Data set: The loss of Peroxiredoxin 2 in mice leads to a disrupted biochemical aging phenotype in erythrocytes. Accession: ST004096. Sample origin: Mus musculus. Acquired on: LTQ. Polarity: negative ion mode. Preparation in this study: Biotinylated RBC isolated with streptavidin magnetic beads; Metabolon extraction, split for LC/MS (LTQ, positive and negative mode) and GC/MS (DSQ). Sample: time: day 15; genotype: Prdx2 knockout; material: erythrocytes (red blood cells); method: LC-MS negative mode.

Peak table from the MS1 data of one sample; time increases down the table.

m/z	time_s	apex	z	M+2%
260.6	81	2.1e3	-	-
328.3	81	1.9e3	-	-
309.2	82	2.8e3	1	-
372.7	82	1.6e3	-	-
466.0	82	3.3e3	1	19
375.1	82	1.8e3	-	-
407.0	83	5.3e3	1	14
338.2	83	2.4e3	-	-
330.4	83	1.8e3	-	-
241.0	83	8.9e3	1	-
240.2	83	3.1e3	-	-
397.8	83	2.8e3	-	-
174.1	83	1.8e3	-	-
359.1	83	1.5e3	-	-
437.0	84	2.5e3	1	-
280.4	84	1.7e3	-	-
275.0	84	1.6e3	-	-
289.3	84	3.0e3	1	-
193.0	84	2.5e3	-	-
176.1	84	2.1e3	-	-
305.2	84	2.0e3	-	-
266.3	84	1.5e3	-	-
267.0	85	7.6e3	-	-
178.3	85	6.1e3	-	-
217.0	85	5.0e3	-	-
402.3	85	4.1e3	-	-
195.9	85	3.4e3	-	-
233.1	85	2.1e3	-	-
373.2	85	2.1e3	-	-
329.4	85	1.8e3	-	-
289.1	85	1.4e3	-	-
195.0	85	1.2e4	-	-
130.2	85	9.1e3	-	-
194.2	85	8.0e3	-	-
320.5	85	1.9e3	-	-
425.1	85	1.6e3	-	-
285.5	86	4.4e3	-	-
287.4	86	1.4e3	-	-
324.1	86	2.6e3	-	-
337.3	86	1.6e3	-	-
411.1	86	1.5e3	-	-
377.0	87	1.4e4	1	-
207.1	87	3.9e3	-	-
208.2	87	1.5e3	-	-
106.4	88	9.4e3	-	-
259.1	88	2.2e3	-	-
314.9	88	1.6e3	-	-
204.1	88	1.4e3	-	-
239.1	89	2.4e3	-	-
156.3	89	2.9e3	-	-
244.5	90	2.9e3	-	-
293.2	90	1.9e3	-	-
268.2	90	1.8e3	-	-
267.1	90	5.4e3	-	-
228.1	90	4.8e3	-	-
182.2	91	4.7e3	-	-
302.0	91	2.3e3	-	-
378.2	91	2.2e3	-	-
303.2	91	1.7e3	-	-
363.1	92	8.1e3	1	-
240.2	92	2.5e3	-	-
237.1	92	2.1e3	-	-
259.1	93	5.4e3	-	-
239.1	93	2.5e3	-	-
355.1	93	2.2e3	-	-
298.4	93	2.0e3	-	-
300.9	93	2.0e3	-	-
222.3	93	2.4e3	-	-
353.1	94	2.9e3	-	-
326.5	94	1.5e3	-	-
350.5	94	1.6e3	-	-
328.8	94	2.8e3	-	-
217.1	95	1.6e3	-	-
372.8	96	1.7e3	-	-
236.2	96	2.8e3	-	-
351.2	96	1.3e3	-	-
400.4	97	1.4e3	-	-
420.2	97	2.0e3	-	-
344.4	98	1.8e3	-	-
329.3	98	1.5e3	-	-
429.3	98	1.5e3	-	-
365.3	99	1.5e3	-	-
662.1	99	8.0e3	1	-
316.4	99	1.9e3	-	-
326.5	99	1.7e3	-	-
190.2	100	4.3e3	-	-
228.2	100	3.9e3	-	-
399.2	100	1.9e3	-	-
327.0	100	1.7e3	-	-
398.2	100	3.5e3	-	-
338.5	100	2.1e3	-	-
330.5	100	2.1e3	-	-
497.9	100	1.8e3	1	-
381.3	100	1.4e3	-	-
120.3	101	3.2e3	-	-
328.4	101	2.5e3	-	-
252.2	101	1.7e3	-	-
224.2	101	1.6e3	-	-
251.1	102	4.3e3	-	-
443.0	102	4.2e3	1	20
237.0	102	2.4e3	-	-
300.8	102	1.7e3	-	-
662.1	103	7.6e3	1	-
390.2	103	1.4e3	-	-
282.4	104	4.1e3	-	-
314.5	104	1.4e3	-	-
421.0	104	1.7e3	-	-
485.1	104	1.5e3	-	-
429.3	104	1.4e3	-	-
429.0	105	1.6e3	-	-
397.1	105	4.1e3	-	-
160.3	105	2.4e3	-	-
261.2	105	1.7e3	-	-
261.0	106	1.8e3	-	-
457.0	107	1.6e3	-	-
286.4	107	1.4e3	-	-
222.2	108	2.5e3	-	-
498.1	108	1.6e3	1	-
350.7	108	1.4e3	-	-
254.6	109	7.7e3	-	-
433.3	109	1.4e3	-	-
189.2	110	3.8e3	-	-
156.2	110	2.3e3	-	-
341.2	110	2.8e3	-	-
387.1	110	2.5e3	-	-
373.3	110	1.7e3	-	-
301.0	110	2.3e3	-	-
192.2	110	2.3e3	-	-
340.3	110	1.4e3	-	-
316.8	111	2.1e3	-	-
315.1	111	1.6e3	-	-
272.1	112	2.2e3	-	-
262.5	112	1.6e3	-	-
272.3	112	1.4e3	-	-
120.2	113	3.8e3	-	-
246.1	113	1.5e3	-	-
337.3	113	1.5e3	-	-
570.3	113	1.3e3	-	-
480.6	113	3.3e3	1	-
324.0	113	2.8e3	-	-
301.5	113	2.4e3	-	-
310.3	113	1.4e3	-	-
239.1	114	6.8e3	-	-
359.2	114	2.0e3	1	-
202.4	114	1.8e3	-	-
276.0	114	1.7e3	-	-
275.1	114	1.7e3	-	-
303.2	114	1.6e3	-	-
426.7	114	1.6e3	-	-
300.5	114	1.6e3	-	-
367.3	114	6.5e3	1	10
233.0	114	5.0e3	-	-
383.3	114	2.9e3	-	-
343.9	114	2.9e3	-	-
210.1	114	2.6e3	-	-
208.1	114	2.6e3	-	-
170.2	114	6.4e3	-	-
217.2	114	4.1e3	-	-
268.1	114	3.6e3	-	-
232.1	114	3.4e3	-	-
316.9	114	3.0e3	-	-
562.0	114	1.7e3	-	-
326.6	115	1.6e3	-	-
316.2	115	1.4e3	-	-
443.0	115	3.9e3	1	-
377.1	115	2.3e3	1	-
295.2	116	8.9e3	1	-
245.1	116	3.0e3	-	-
261.0	116	2.2e3	-	-
329.1	117	2.4e3	-	-
244.3	117	2.2e3	-	-
221.1	117	4.5e3	-	-
328.7	117	3.1e3	-	-
429.3	117	1.9e3	-	-
202.2	117	1.4e3	-	-
220.2	118	1.7e3	-	-
178.2	118	8.1e3	-	-
364.2	119	2.4e3	-	-
327.2	119	1.6e3	-	-
205.1	120	3.4e3	-	-
328.3	120	1.8e3	-	-
342.8	120	1.5e3	-	-
363.0	120	1.3e3	-	-
226.2	121	1.5e3	-	-
443.1	121	5.6e3	-	-
372.7	121	2.2e3	1	-
251.1	122	2.2e3	-	-
350.5	122	1.6e3	-	-
429.3	122	1.9e3	-	-
309.2	123	1.5e3	-	-
444.1	123	1.4e3	-	-
332.4	123	1.3e3	-	-
427.1	124	2.2e3	-	-
250.3	124	1.7e3	-	-
330.6	124	2.4e3	-	-
250.7	124	2.1e3	-	-
338.9	124	1.8e3	1	-
308.1	124	1.6e3	-	-
244.9	125	4.0e3	-	-
483.2	125	1.5e3	-	-
314.3	125	1.4e3	-	-
286.5	125	1.4e3	-	-
206.1	125	1.3e3	-	-
222.0	126	2.4e3	-	-
338.4	126	1.6e3	-	-
485.2	126	2.1e3	-	-
242.3	127	2.1e3	-	-
251.0	127	1.7e3	-	-
670.2	128	2.8e3	-	-
261.2	128	1.5e3	-	-
686.3	128	1.3e3	-	-
455.1	128	3.1e3	-	-
246.1	128	2.4e3	-	-
663.8	128	1.8e3	-	-
308.1	128	1.6e3	-	-
120.4	128	5.2e3	-	-
270.2	128	3.5e3	-	-
320.7	128	2.9e3	-	-
939.6	128	2.8e3	-	-
835.8	128	2.3e3	-	-
859.2	128	2.1e3	-	-
237.1	128	2.1e3	-	-
309.4	128	2.1e3	-	-
313.2	128	1.9e3	-	-
456.3	128	1.8e3	1	-
452.7	128	1.5e3	-	-
302.3	128	1.4e3	-	-
439.3	129	8.9e3	1	12
415.3	129	6.6e3	-	-
291.9	129	5.3e3	-	-
315.5	129	3.0e3	-	-
224.0	129	2.6e3	-	-
623.2	129	2.5e3	-	-
298.3	129	2.4e3	-	-
268.1	129	2.0e3	-	-
204.2	129	2.0e3	-	-
339.1	129	7.2e3	1	14
372.7	129	2.0e3	-	-
291.2	129	1.5e3	-	-
338.0	129	1.5e3	-	-
206.3	130	5.2e3	-	-
647.5	130	4.1e3	-	-
438.3	130	2.7e3	-	-
293.1	130	2.5e3	-	-
215.2	131	3.4e3	-	-
216.2	131	1.5e3	-	-
327.3	131	1.3e3	-	-
381.2	132	1.4e3	-	-
329.6	132	1.7e3	-	-
250.5	133	2.3e3	-	-
192.1	134	2.7e3	-	-
326.6	134	1.6e3	-	-
328.4	134	3.2e3	-	-
784.2	134	2.4e3	1	21
338.8	134	2.3e3	-	-
244.9	134	3.6e3	-	-
191.2	134	3.2e3	-	-
372.1	134	1.5e3	-	-
264.2	135	1.9e3	-	-
122.3	136	1.4e4	-	-
258.5	136	1.5e3	-	-
280.3	136	1.4e3	-	-
303.3	137	1.5e3	-	-
419.2	137	1.4e3	-	-
160.3	137	2.2e3	-	-
247.0	137	1.7e3	-	-
338.5	137	1.4e3	-	-
228.3	138	4.0e3	-	-
391.1	139	1.5e3	-	-
316.7	139	3.3e3	-	-
339.5	139	1.5e3	-	-
345.1	139	1.4e3	-	-
197.0	140	4.1e3	-	-
250.8	140	2.4e3	-	-
383.3	141	1.0e4	1	-
328.3	141	2.3e3	-	-
502.8	141	1.4e3	-	-
258.8	141	1.5e3	-	-
244.2	142	1.9e3	-	-
338.6	142	1.6e3	-	-
263.0	142	1.4e3	-	-
312.7	142	1.5e3	-	-
339.1	143	2.1e3	-	-
484.9	144	2.0e3	-	-
373.5	144	1.5e3	-	-
476.1	144	1.5e3	-	-
286.4	144	1.4e3	-	-
220.2	144	1.8e3	-	-
206.2	145	4.0e3	-	-
238.1	146	4.5e3	-	-
266.5	146	1.9e3	-	-
356.5	146	1.4e3	-	-
239.1	147	2.1e3	-	-
330.3	147	1.9e3	-	-
296.3	147	1.5e3	-	-
252.2	147	1.5e3	-	-
372.8	148	2.5e3	-	-
244.3	148	3.0e3	-	-
338.3	148	2.0e3	-	-
126.2	149	1.1e4	-	-
272.2	149	6.2e3	-	-
315.7	149	2.0e3	-	-
274.3	149	1.7e3	-	-
329.4	149	1.6e3	-	-
254.4	149	1.3e4	-	-
298.4	149	2.1e3	-	-
315.2	149	1.7e3	-	-
301.1	150	2.1e3	-	-
314.3	150	1.7e3	-	-
273.1	150	1.5e3	-	-
237.1	150	3.1e3	-	-
327.2	151	1.7e3	-	-
268.3	151	1.6e3	-	-
427.3	151	1.2e4	1	7
418.0	151	1.4e3	-	-
312.5	152	2.6e3	-	-
334.6	152	2.0e3	-	-
148.1	152	1.1e4	-	-
414.7	154	1.5e3	-	-
400.7	154	2.2e3	-	-
300.4	154	2.1e3	-	-
350.6	154	1.8e3	-	-
339.2	154	1.6e3	-	-
357.0	155	2.8e3	1	-
343.1	155	1.5e3	-	-
325.1	155	1.4e3	-	-
244.8	155	3.0e3	-	-
250.9	155	3.0e3	-	-
372.3	155	1.8e3	-	-
338.4	155	1.5e3	-	-
122.3	156	1.5e4	-	-
228.3	156	4.0e3	-	-
266.6	156	2.3e3	-	-
326.7	156	1.6e3	-	-
574.1	156	1.5e3	-	-
389.1	156	2.9e3	1	18
250.3	156	2.6e3	-	-
312.9	156	2.1e3	-	-
417.1	157	1.4e3	-	-
373.1	158	1.8e3	-	-
315.8	158	1.5e3	-	-
226.1	158	1.5e3	-	-
194.2	158	5.6e3	-	-
418.3	158	1.4e3	-	-
280.3	159	1.9e3	-	-
246.0	159	1.9e3	-	-
353.4	159	1.4e3	-	-
315.0	160	1.4e3	-	-
286.9	160	4.3e3	1	-
225.1	160	3.4e3	-	-
342.7	160	1.7e3	-	-
249.1	160	1.4e3	-	-
471.3	160	1.1e4	1	13
286.6	160	3.3e3	-	-
300.6	160	2.2e3	-	-
258.6	161	1.7e3	-	-
354.7	161	1.4e3	-	-
237.1	162	2.8e3	-	-
369.2	162	1.4e3	-	-
275.2	162	1.4e3	-	-
344.3	162	1.7e3	-	-
259.1	163	1.5e3	-	-
251.5	163	1.5e3	-	-
367.2	163	3.2e3	-	-
344.7	163	1.5e3	-	-
238.0	164	5.9e3	-	-
460.2	164	2.8e3	1	-
203.0	165	6.2e3	-	-
266.9	165	3.0e3	-	-
338.7	165	2.1e3	-	-
456.5	165	1.4e3	-	-
177.1	165	1.1e4	-	-
459.3	165	2.0e3	-	-
415.4	165	1.4e3	-	-
120.2	166	3.2e3	-	-
329.5	166	1.6e3	-	-
191.1	167	3.0e3	-	-
330.6	167	2.0e3	-	-
264.2	167	1.5e3	-	-
156.3	167	2.2e3	-	-
312.5	168	2.2e3	-	-
300.3	168	1.4e3	-	-
413.3	168	3.9e3	-	-
333.4	168	1.9e3	-	-
414.3	168	1.9e3	-	-
515.4	169	8.6e3	1	-
250.8	169	4.0e3	-	-
313.4	169	1.7e3	-	-
228.9	169	9.9e3	-	-
440.5	169	1.5e3	-	-
325.1	169	1.5e3	-	-
459.4	170	2.0e3	-	-
272.9	170	1.5e3	-	-
440.0	170	1.4e3	-	-
244.8	170	3.8e3	-	-
266.5	170	1.9e3	-	-
216.3	170	1.8e3	-	-
326.8	170	1.7e3	-	-
573.6	171	1.5e3	-	-
223.1	172	7.6e3	-	-
